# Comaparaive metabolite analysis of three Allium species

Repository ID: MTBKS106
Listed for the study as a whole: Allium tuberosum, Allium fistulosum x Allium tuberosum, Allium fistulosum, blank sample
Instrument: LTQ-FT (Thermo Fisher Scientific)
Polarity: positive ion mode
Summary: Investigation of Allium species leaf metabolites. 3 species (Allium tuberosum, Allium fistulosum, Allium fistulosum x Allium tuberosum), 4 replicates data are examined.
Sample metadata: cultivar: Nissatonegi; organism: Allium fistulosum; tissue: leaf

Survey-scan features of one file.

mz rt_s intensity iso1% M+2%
818.912 938 1.2e4 - -
610.261 938 1.0e4 - -
306.992 938 9.6e3 - -
444.092 940 1.8e4 - -
279.159 940 1.0e4 - -
236.114 940 9.6e3 - -
442.077 942 2.8e4 - -
613.598 942 1.5e4 - -
386.015 944 6.2e4 - -
860.302 944 5.7e4 - -
649.218 944 4.1e4 - -
142.097 944 3.2e4 - -
302.020 944 2.6e4 - -
357.061 944 2.1e4 - -
810.949 944 1.1e4 - -
241.074 946 6.6e4 - -
282.101 946 2.0e4 - -
190.071 946 1.3e4 - -
810.846 946 1.0e4 - -
873.138 948 5.0e4 - -
810.433 948 2.7e4 - -
195.088 948 2.4e4 - -
223.064 948 1.6e4 - -
376.032 948 1.3e4 - -
315.093 950 2.8e4 - -
324.069 950 1.2e4 - -
554.110 952 7.2e4 33 -
142.097 952 3.1e4 - -
324.207 952 1.4e4 - -
224.012 954 7.0e4 - -
427.041 954 2.8e4 - -
668.239 955 2.4e4 - -
432.020 955 1.3e4 - -
470.356 957 1.5e4 - -
406.137 959 1.1e4 - -
609.289 961 5.3e4 40 -
224.012 962 6.5e4 - -
207.159 964 9.4e3 - -
810.949 966 9.6e3 - -
724.113 968 2.7e4 - -
558.066 968 2.4e4 - -
629.192 968 1.5e4 - -
321.067 970 5.7e4 - -
605.079 970 3.9e4 - -
142.097 970 3.6e4 - -
241.074 970 2.8e4 - -
599.093 970 2.8e4 - -
810.432 970 2.5e4 - -
620.148 972 6.1e4 58 -
266.232 972 4.8e4 - -
681.223 972 3.3e4 - -
325.113 972 3.3e4 - -
388.588 972 2.7e4 - -
487.173 972 1.3e4 - -
698.221 972 1.2e4 - -
708.684 974 2.8e4 - -
810.343 974 1.0e4 - -
781.147 976 2.5e4 - -
698.263 976 2.2e4 - -
224.012 978 5.2e4 - -
274.006 978 5.1e4 - -
142.097 978 3.0e4 - -
419.190 980 1.5e4 - -
668.238 981 3.1e4 - -
389.111 981 1.2e4 - -
274.007 983 3.8e4 - -
342.176 987 4.0e4 - -
609.239 987 1.0e4 - -
195.088 988 2.1e4 - -
231.064 988 1.5e4 - -
143.118 988 1.1e4 - -
142.097 990 4.2e4 - -
610.294 990 1.7e4 - -
1120.728 990 1.6e4 - -
811.435 990 1.1e4 - -
610.303 990 1.1e4 - -
554.110 992 8.1e4 28 -
306.999 994 6.1e4 - -
497.271 995 4.9e4 - -
382.029 995 1.2e4 - -
306.999 997 7.0e4 - -
609.290 997 6.2e4 - -
612.166 999 1.1e4 - -
732.270 1001 7.5e4 37 -
224.012 1001 6.4e4 - -
405.598 1001 4.2e4 - -
715.243 1001 3.1e4 - -
373.128 1001 1.7e4 - -
142.097 1003 3.5e4 - -
236.164 1003 1.7e4 - -
406.923 1003 1.6e4 - -
1146.749 1003 1.2e4 - -
487.165 1005 6.6e4 - -
388.588 1005 4.4e4 - -
734.135 1005 2.4e4 - -
1103.701 1005 1.5e4 - -
1495.669 1007 1.6e4 - -
1119.723 1009 3.8e4 - -
656.225 1009 1.1e4 - -
274.006 1010 5.2e4 - -
266.232 1010 4.3e4 - -
199.988 1010 1.3e4 - -
1147.755 1010 1.1e4 - -
378.028 1012 1.2e4 - -
428.115 1014 6.1e4 - -
467.088 1014 2.4e4 - -
540.612 1015 3.2e4 - -
378.025 1015 1.5e4 - -
236.114 1015 1.1e4 - -
469.353 1017 4.3e4 - -
558.585 1017 1.9e4 - -
235.176 1017 1.6e4 - -
556.172 1017 1.4e4 - -
810.373 1018 3.7e4 - -
142.097 1018 3.0e4 - -
818.412 1018 1.6e4 - -
224.012 1020 7.2e4 - -
249.206 1020 3.2e4 - -
376.028 1020 1.6e4 - -
613.597 1020 1.4e4 - -
578.311 1020 1.1e4 - -
308.002 1020 1.1e4 - -
195.088 1022 2.4e4 - -
324.069 1022 1.1e4 - -
387.176 1024 1.9e4 - -
227.983 1025 3.0e4 - -
558.920 1025 2.0e4 - -
610.294 1025 1.8e4 - -
812.419 1025 1.1e4 - -
630.190 1025 1.0e4 - -
142.097 1029 3.9e4 - -
818.911 1029 1.2e4 - -
376.045 1029 9.9e3 - -
306.999 1031 8.4e4 17 -
274.006 1031 5.3e4 - -
487.165 1035 5.9e4 - -
735.142 1035 2.3e4 - -
810.847 1035 9.6e3 - -
205.092 1037 9.4e3 - -
610.261 1039 1.3e4 - -
195.088 1047 2.6e4 - -
376.032 1047 1.4e4 - -
376.045 1047 1.3e4 - -
530.241 1049 7.4e4 - -
681.223 1049 6.4e4 - -
142.097 1049 4.0e4 - -
781.148 1049 2.8e4 - -
810.447 1049 1.6e4 - -
315.093 1049 1.3e4 - -
810.400 1051 4.5e4 - -
306.999 1053 7.4e4 - -
589.085 1053 6.1e4 - -
325.113 1053 5.3e4 - -
266.232 1053 4.1e4 - -
224.186 1053 2.4e4 - -
357.061 1053 2.3e4 - -
994.340 1055 7.9e4 - -
542.072 1055 4.4e4 - -
1054.994 1055 3.6e4 - -
292.557 1055 3.3e4 - -
810.433 1055 3.0e4 44 -
456.093 1055 1.8e4 - -
556.172 1055 1.4e4 - -
282.101 1055 1.1e4 - -
470.357 1057 1.2e4 - -
190.071 1057 1.1e4 - -
444.093 1059 2.3e4 - -
483.197 1061 4.7e4 - -
609.291 1063 5.4e4 - -
1273.326 1067 6.9e4 47 -
224.012 1067 6.4e4 - -
664.127 1067 3.9e4 120 -
142.097 1067 3.5e4 - -
855.161 1067 2.1e4 - -
266.232 1069 4.1e4 - -
818.271 1069 3.6e4 - -
274.007 1069 3.6e4 - -
1133.057 1069 1.9e4 - -
406.923 1069 1.3e4 - -
463.130 1070 2.5e4 - -
365.138 1072 5.8e4 - -
528.171 1072 4.9e4 - -
545.197 1072 3.6e4 - -
698.250 1072 2.7e4 - -
376.031 1072 1.5e4 - -
1132.935 1074 2.3e4 - -
391.284 1074 2.2e4 - -
469.354 1076 4.0e4 - -
195.088 1076 2.4e4 - -
812.419 1076 1.3e4 - -
308.001 1078 1.3e4 - -
1146.753 1078 1.2e4 - -
236.114 1078 1.0e4 - -
536.215 1080 3.1e4 - -
378.027 1080 1.8e4 - -
618.089 1082 4.9e4 48 -
1056.313 1082 2.9e4 - -
376.032 1082 1.7e4 - -
545.632 1084 6.2e4 80 -
805.700 1084 6.2e4 - -
